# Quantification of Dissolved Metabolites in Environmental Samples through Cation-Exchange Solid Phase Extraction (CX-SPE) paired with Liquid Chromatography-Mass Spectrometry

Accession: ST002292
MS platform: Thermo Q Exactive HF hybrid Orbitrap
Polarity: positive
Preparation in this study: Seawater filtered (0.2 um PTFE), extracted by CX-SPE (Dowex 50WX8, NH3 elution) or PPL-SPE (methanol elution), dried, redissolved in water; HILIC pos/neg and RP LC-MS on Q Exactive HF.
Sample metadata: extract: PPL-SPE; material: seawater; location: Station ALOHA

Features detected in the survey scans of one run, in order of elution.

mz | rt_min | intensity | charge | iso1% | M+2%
149.096 | 1.62 | 9.1e4 | - | - | -
230.175 | 1.62 | 8.4e4 | - | - | -
257.186 | 1.62 | 8.1e4 | - | - | -
284.186 | 1.62 | 7.7e4 | - | - | -
163.112 | 1.62 | 6.6e4 | - | - | -
204.123 | 1.62 | 6.2e4 | - | - | -
274.201 | 1.62 | 5.8e4 | - | - | -
135.117 | 1.62 | 5.1e4 | - | - | -
187.097 | 1.62 | 4.9e4 | - | - | -
229.144 | 1.62 | 4.8e4 | - | - | -
157.123 | 1.62 | 4.0e4 | - | - | -
452.228 | 1.62 | 3.5e4 | - | - | -
227.128 | 1.64 | 6.9e4 | - | - | -
139.112 | 1.64 | 5.4e4 | - | - | -
243.170 | 1.64 | 5.3e4 | - | - | -
211.133 | 1.66 | 1.4e5 | - | - | -
185.117 | 1.66 | 1.2e5 | - | - | -
315.111 | 1.66 | 1.2e5 | - | - | -
192.138 | 1.66 | 1.1e5 | - | - | -
239.128 | 1.66 | 1.1e5 | - | - | -
614.306 | 1.66 | 1.1e5 | - | - | -
652.412 | 1.66 | 8.5e4 | - | - | -
257.057 | 1.66 | 5.8e4 | - | - | -
316.212 | 1.66 | 5.6e4 | - | - | -
224.186 | 1.66 | 5.5e4 | - | - | -
280.176 | 1.66 | 5.5e4 | - | - | -
93.070 | 1.66 | 5.3e4 | - | - | -
234.134 | 1.67 | 1.6e5 | - | - | -
386.239 | 1.67 | 1.5e5 | - | - | -
207.159 | 1.67 | 1.5e5 | - | - | -
568.310 | 1.67 | 1.2e5 | - | - | -
365.207 | 1.67 | 1.1e5 | - | - | -
482.255 | 1.67 | 1.0e5 | - | - | -
225.148 | 1.67 | 9.7e4 | - | - | -
446.296 | 1.67 | 9.4e4 | - | - | -
286.201 | 1.67 | 7.8e4 | - | - | -
262.165 | 1.67 | 7.7e4 | - | - | -
188.128 | 1.67 | 7.3e4 | - | - | -
209.118 | 1.67 | 7.2e4 | - | - | -
195.102 | 1.67 | 6.8e4 | - | - | -
244.155 | 1.67 | 6.4e4 | - | - | -
177.091 | 1.67 | 6.3e4 | - | - | -
213.112 | 1.67 | 6.0e4 | - | - | -
274.084 | 1.67 | 5.7e4 | - | - | -
191.107 | 1.67 | 5.5e4 | - | - | -
271.165 | 1.67 | 5.4e4 | - | - | -
199.097 | 1.67 | 5.4e4 | - | - | -
162.128 | 1.67 | 5.4e4 | - | - | -
125.096 | 1.67 | 5.3e4 | - | - | -
115.076 | 1.67 | 5.1e4 | - | - | -
105.034 | 1.67 | 4.9e4 | - | - | -
159.081 | 1.67 | 4.9e4 | - | - | -
219.123 | 1.67 | 4.8e4 | - | - | -
183.138 | 1.67 | 4.8e4 | - | - | -
295.212 | 1.67 | 4.5e4 | - | - | -
570.308 | 1.67 | 4.0e4 | - | - | -
354.191 | 1.69 | 1.3e5 | - | - | -
153.091 | 1.69 | 1.3e5 | - | - | -
144.138 | 1.69 | 1.2e5 | - | - | -
570.279 | 1.69 | 1.2e5 | - | - | -
171.102 | 1.69 | 8.6e4 | - | - | -
366.191 | 1.69 | 8.0e4 | - | - | -
326.197 | 1.69 | 8.0e4 | - | - | -
169.086 | 1.69 | 7.9e4 | - | - | -
394.187 | 1.69 | 7.9e4 | - | - | -
296.243 | 1.69 | 7.7e4 | - | - | -
281.159 | 1.69 | 7.5e4 | - | - | -
328.212 | 1.69 | 7.5e4 | - | - | -
207.138 | 1.69 | 7.2e4 | - | - | -
155.070 | 1.69 | 7.0e4 | - | - | -
216.123 | 1.69 | 6.6e4 | - | - | -
111.044 | 1.69 | 6.4e4 | - | - | -
253.144 | 1.69 | 6.1e4 | - | - | -
180.160 | 1.69 | 5.8e4 | - | - | -
178.159 | 1.69 | 5.6e4 | - | - | -
381.238 | 1.69 | 5.5e4 | - | - | -
181.086 | 1.69 | 5.4e4 | - | - | -
379.223 | 1.69 | 5.1e4 | - | - | -
366.228 | 1.69 | 5.0e4 | - | - | -
161.096 | 1.69 | 5.0e4 | - | - | -
269.138 | 1.69 | 4.6e4 | - | - | -
237.149 | 1.69 | 4.5e4 | - | - | -
131.086 | 1.69 | 4.5e4 | - | - | -
307.154 | 1.69 | 4.4e4 | - | - | -
423.249 | 1.69 | 4.0e4 | - | - | -
150.128 | 1.70 | 1.3e5 | - | - | -
223.133 | 1.70 | 1.1e5 | - | - | -
282.191 | 1.70 | 8.9e4 | - | - | -
107.071 | 1.70 | 8.1e4 | - | - | -
409.197 | 1.70 | 7.0e4 | - | - | -
265.144 | 1.70 | 6.9e4 | - | - | -
211.097 | 1.70 | 6.7e4 | - | - | -
164.144 | 1.70 | 4.9e4 | - | - | -
284.170 | 1.72 | 1.2e5 | - | - | -
210.149 | 1.72 | 5.4e4 | - | - | -
425.228 | 1.72 | 4.6e4 | - | - | -
416.249 | 1.73 | 1.5e5 | - | - | -
554.295 | 1.73 | 1.4e5 | - | - | -
149.060 | 1.73 | 1.3e5 | - | - | -
182.154 | 1.73 | 8.1e4 | - | - | -
